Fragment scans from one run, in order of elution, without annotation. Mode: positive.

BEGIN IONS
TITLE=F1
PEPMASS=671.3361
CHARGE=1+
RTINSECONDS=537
283.269 15
369.234 47
370.234 57
371.217 22
557.337 15
558.287 56
559.278 37
613.609 182
614.435 999
615.312 635
653.516 33
654.532 27
END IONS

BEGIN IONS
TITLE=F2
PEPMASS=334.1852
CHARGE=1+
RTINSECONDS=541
97.027 306
101.139 278
109.092 93
113.076 221
115.094 337
125.111 51
127.137 79
131.092 49
141.178 173
149.170 152
151.178 102
155.027 111
157.144 241
165.068 53
167.098 105
169.129 234
171.068 301
203.261 84
215.225 85
220.181 92
245.200 57
271.251 67
274.139 81
298.272 101
299.113 71
305.844 69
316.243 752
317.208 999
END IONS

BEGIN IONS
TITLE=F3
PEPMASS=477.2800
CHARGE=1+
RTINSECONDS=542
123.032 32
157.145 28
219.205 26
289.149 27
307.221 28
319.240 37
321.210 30
329.212 26
333.354 25
347.286 53
361.358 29
363.311 30
375.105 36
377.155 47
389.257 56
401.448 24
403.361 37
415.290 38
417.265 121
419.333 77
421.257 41
431.436 77
433.408 32
441.409 187
442.377 45
458.434 156
459.386 999
460.284 308
END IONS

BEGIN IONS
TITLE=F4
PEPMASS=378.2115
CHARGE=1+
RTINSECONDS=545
95.109 171
97.113 307
99.059 575
101.110 166
111.061 368
113.061 451
115.009 574
123.100 361
127.096 129
137.025 192
141.061 442
142.138 173
153.127 138
155.124 185
157.164 459
159.105 122
181.129 149
231.019 139
248.058 577
290.262 142
318.336 238
320.329 123
327.179 137
342.417 244
343.229 270
359.331 305
360.328 999
361.288 845
END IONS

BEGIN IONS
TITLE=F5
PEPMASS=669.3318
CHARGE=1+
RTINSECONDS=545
104.106 30
123.042 50
137.057 29
181.026 151
181.083 19
184.074 38
189.032 27
195.041 288
195.098 15
223.094 19
227.047 32
237.110 28
245.093 74
283.108 108
283.263 66
311.294 80
313.119 269
339.171 17
353.187 33
357.440 16
363.173 29
369.182 941
383.198 30
501.140 49
524.370 28
557.206 583
613.268 999
669.329 378
END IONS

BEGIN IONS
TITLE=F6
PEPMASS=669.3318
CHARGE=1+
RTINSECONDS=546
283.353 25
311.359 24
367.223 12
369.205 54
425.335 19
481.192 12
483.237 12
524.399 106
525.399 11
539.337 24
547.456 12
557.262 71
581.374 19
609.388 31
611.581 28
613.344 999
650.811 12
651.559 44
652.571 14
END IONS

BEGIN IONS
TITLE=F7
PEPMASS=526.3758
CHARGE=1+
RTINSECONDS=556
184.099 307
185.095 107
186.127 47
506.509 42
507.431 699
508.404 999
509.207 27
526.374 36
END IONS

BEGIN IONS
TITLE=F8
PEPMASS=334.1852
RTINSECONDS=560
97.134 297
99.045 122
101.085 312
109.098 143
113.082 275
115.149 225
121.151 74
123.097 121
125.134 62
131.040 116
141.154 81
142.969 70
149.124 228
157.029 298
167.169 88
169.150 186
171.158 293
203.180 91
204.192 67
215.239 272
271.229 82
274.194 191
276.140 61
292.268 87
298.990 157
306.310 118
316.254 836
317.157 999
END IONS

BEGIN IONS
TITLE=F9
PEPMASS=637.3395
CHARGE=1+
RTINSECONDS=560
165.031 137
229.099 25
239.083 22
241.062 73
297.125 121
337.023 13
353.187 999
393.086 37
469.158 19
525.155 45
525.222 225
581.202 81
581.283 934
637.341 976
END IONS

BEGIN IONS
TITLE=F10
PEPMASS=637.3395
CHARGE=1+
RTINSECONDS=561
353.249 101
525.277 45
581.352 999
582.033 20
END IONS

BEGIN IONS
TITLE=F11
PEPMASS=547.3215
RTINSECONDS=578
267.228 37
309.341 128
341.167 47
361.237 45
405.375 39
415.232 37
417.297 177
419.295 44
433.292 79
435.329 42
443.178 40
447.319 84
459.330 143
471.501 55
473.323 55
485.364 63
487.318 394
488.352 120
489.288 163
501.429 57
503.426 125
511.413 123
512.346 98
519.315 38
528.440 241
529.408 999
530.323 320
538.256 56
END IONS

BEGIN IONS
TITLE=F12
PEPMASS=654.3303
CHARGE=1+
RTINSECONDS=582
99.026 35
99.045 26
119.934 22
123.040 39
274.255 29
295.195 71
296.198 90
297.200 35
309.278 57
310.285 47
314.207 32
321.211 54
322.214 97
323.216 41
329.098 97
330.099 91
393.085 64
409.064 106
410.069 63
486.103 43
541.156 128
542.160 425
561.980 25
581.251 27
597.219 126
598.222 970
637.304 999
END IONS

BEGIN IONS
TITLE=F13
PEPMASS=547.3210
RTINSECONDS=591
267.175 48
283.282 37
303.231 51
309.302 113
361.320 35
399.038 36
401.316 36
417.351 147
433.317 45
447.156 40
459.386 100
470.243 51
471.362 41
473.331 56
485.425 66
486.493 47
487.335 241
488.254 75
489.325 154
501.449 75
503.162 111
511.266 97
512.394 97
515.491 54
528.679 299
529.458 999
530.409 363
538.958 38
END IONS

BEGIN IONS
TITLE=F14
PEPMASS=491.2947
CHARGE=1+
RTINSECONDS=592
277.216 39
285.136 30
303.267 35
304.974 49
321.249 32
333.249 37
337.161 30
361.242 96
375.307 43
377.147 61
389.189 30
391.234 51
403.352 152
415.408 31
416.865 39
419.388 38
429.366 60
431.221 239
433.244 93
435.273 28
445.395 72
447.394 65
449.211 33
455.289 128
456.292 66
473.267 999
474.319 257
483.031 75
END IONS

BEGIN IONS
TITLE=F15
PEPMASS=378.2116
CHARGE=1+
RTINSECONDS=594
93.100 76
97.136 376
99.031 361
101.120 244
111.022 248
113.025 460
115.038 382
123.034 214
137.092 112
139.119 64
141.129 207
142.164 149
157.032 463
179.138 85
195.146 62
231.159 80
248.095 254
290.342 63
311.265 89
315.239 98
318.156 176
320.297 106
342.404 97
343.225 189
350.253 69
359.302 156
360.278 999
361.173 761
END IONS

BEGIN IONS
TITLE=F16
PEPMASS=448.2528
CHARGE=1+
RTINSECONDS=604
99.064 173
101.115 105
109.112 124
111.127 85
113.088 126
115.085 132
123.129 143
125.163 77
141.083 266
142.163 102
157.063 120
169.129 201
289.289 111
290.153 181
294.353 641
318.177 371
371.253 126
373.458 91
381.350 80
388.308 152
390.259 79
397.219 76
403.172 100
413.245 299
429.473 238
430.399 546
431.246 999
440.025 94
END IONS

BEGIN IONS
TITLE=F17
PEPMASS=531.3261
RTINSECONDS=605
123.102 67
211.154 70
255.231 76
283.253 76
303.222 69
309.121 70
318.898 69
327.299 91
341.144 73
345.205 133
375.278 66
385.353 94
399.262 72
401.353 340
417.350 70
427.261 99
443.325 178
457.361 71
469.192 70
471.319 335
473.347 229
485.486 147
487.162 136
495.480 342
496.332 90
512.855 408
513.473 999
514.312 426
END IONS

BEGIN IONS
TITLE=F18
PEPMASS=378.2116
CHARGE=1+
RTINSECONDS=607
85.092 69
99.031 352
111.106 182
113.150 263
115.142 248
139.136 109
141.110 157
142.184 159
153.198 57
155.170 95
157.166 225
171.187 76
179.178 62
195.107 91
231.142 68
248.104 218
293.342 51
301.240 54
311.316 51
315.292 62
318.157 191
320.381 59
325.211 51
333.291 65
336.370 58
343.329 209
360.337 999
361.315 577
END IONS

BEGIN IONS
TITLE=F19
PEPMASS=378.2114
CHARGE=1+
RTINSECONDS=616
95.079 261
99.027 732
101.131 505
111.052 292
113.150 430
115.025 499
123.114 299
137.181 115
139.080 171
141.110 439
142.173 137
155.173 126
157.111 544
171.127 197
195.169 167
231.201 123
248.108 451
262.283 118
274.248 128
289.235 144
290.220 129
318.212 226
332.403 171
342.353 171
343.202 280
359.425 282
360.301 992
361.188 999
END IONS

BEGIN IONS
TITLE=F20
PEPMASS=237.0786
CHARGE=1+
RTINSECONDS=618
97.090 11
109.151 59
111.025 12
112.999 23
119.075 14
123.149 67
125.078 37
127.075 13
135.146 20
139.078 25
149.069 24
151.112 17
153.148 31
159.158 14
161.206 25
163.154 30
167.109 13
173.200 19
177.095 165
179.099 158
181.138 18
191.107 94
195.157 73
196.044 11
201.114 86
209.213 38
218.173 27
219.170 999
END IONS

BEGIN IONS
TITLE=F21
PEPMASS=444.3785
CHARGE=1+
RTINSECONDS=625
123.086 47
167.212 29
215.202 32
253.263 27
255.179 50
257.292 25
271.319 36
309.355 29
311.368 83
327.349 48
339.220 38
341.032 105
356.236 26
357.333 24
359.026 60
363.182 42
367.274 37
381.256 77
384.313 72
385.118 57
386.343 55
387.184 30
399.365 45
409.334 129
412.348 25
426.342 246
427.361 999
429.108 27
END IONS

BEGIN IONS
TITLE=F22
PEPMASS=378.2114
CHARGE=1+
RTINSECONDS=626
95.070 100
97.059 394
101.014 241
109.063 172
113.130 357
115.131 435
123.106 328
137.041 90
141.068 213
157.153 454
159.110 103
169.109 95
171.168 106
191.154 85
195.162 118
231.197 88
248.220 350
295.154 73
301.186 73
311.068 78
318.225 242
319.323 77
334.356 112
342.315 96
343.177 190
359.402 138
360.334 999
361.202 899
END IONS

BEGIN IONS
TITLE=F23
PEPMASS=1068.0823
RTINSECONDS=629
576.087 281
604.096 999
1050.127 72
1051.101 78
1068.097 151
END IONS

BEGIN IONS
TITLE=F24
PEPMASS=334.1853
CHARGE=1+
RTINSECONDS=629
85.094 83
99.058 222
101.104 331
109.129 224
113.110 255
115.139 251
127.136 92
149.102 190
157.127 271
159.141 71
167.150 121
169.136 261
171.164 404
183.069 83
187.192 151
202.909 82
215.178 203
225.230 75
227.130 73
249.195 76
259.133 81
274.117 187
298.180 142
299.202 179
306.165 71
316.222 967
317.194 999
325.841 91
END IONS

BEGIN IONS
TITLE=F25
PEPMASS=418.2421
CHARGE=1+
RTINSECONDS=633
95.085 512
97.065 450
99.044 419
109.101 999
123.080 909
123.117 705
131.104 412
149.133 397
305.930 334
331.290 354
354.808 328
355.206 311
357.346 294
361.191 477
401.307 555
418.238 580
END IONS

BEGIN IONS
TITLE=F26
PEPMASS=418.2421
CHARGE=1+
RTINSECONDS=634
123.093 51
151.199 49
235.276 68
263.221 51
275.199 162
285.305 54
289.213 53
291.211 63
293.243 119
305.336 64
307.247 76
319.250 96
321.274 69
331.239 133
335.265 57
345.183 75
357.327 61
359.170 171
361.306 118
363.123 298
373.339 85
375.286 70
377.299 62
383.384 142
384.194 58
400.430 78
401.280 999
402.247 302
END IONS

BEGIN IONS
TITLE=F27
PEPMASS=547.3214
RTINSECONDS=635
177.140 46
255.247 45
265.202 45
303.358 46
307.282 48
309.279 58
357.290 59
359.234 47
417.349 183
419.028 52
430.739 57
435.357 49
453.418 60
459.482 69
470.239 51
485.544 72
487.348 243
489.457 120
501.430 61
503.272 51
510.579 55
511.405 102
512.343 104
515.533 65
528.666 436
529.500 999
530.393 472
538.534 70
END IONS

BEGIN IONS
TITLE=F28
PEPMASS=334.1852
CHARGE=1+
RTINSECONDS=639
97.047 168
109.101 66
115.129 155
123.137 141
131.159 40
137.118 43
141.161 39
149.068 147
151.174 47
157.027 78
165.211 40
167.097 59
169.174 130
170.960 133
215.180 98
238.245 106
250.292 119
259.308 42
264.257 57
271.261 55
274.267 66
276.211 97
278.337 76
299.269 238
306.243 50
315.160 56
316.230 412
317.187 999
END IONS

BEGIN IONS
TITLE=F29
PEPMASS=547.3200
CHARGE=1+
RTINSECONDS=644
309.282 37
343.294 48
359.326 46
361.392 47
398.986 39
403.495 41
417.256 188
419.331 65
427.137 55
435.292 64
445.353 43
447.382 44
459.304 94
471.478 35
473.476 37
485.533 53
487.432 201
488.827 75
489.459 89
501.431 58
503.375 82
511.512 100
512.440 81
528.666 436
529.494 999
530.402 406
538.167 34
538.873 47
END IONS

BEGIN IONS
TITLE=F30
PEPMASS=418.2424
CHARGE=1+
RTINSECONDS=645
95.085 871
109.101 999
123.080 504
123.116 530
149.023 518
152.023 370
184.033 405
184.183 345
191.139 389
219.785 328
265.946 373
331.190 475
391.968 367
401.303 525
403.381 385
414.740 376
END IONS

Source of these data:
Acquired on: LTQ Velos ETD
Sample: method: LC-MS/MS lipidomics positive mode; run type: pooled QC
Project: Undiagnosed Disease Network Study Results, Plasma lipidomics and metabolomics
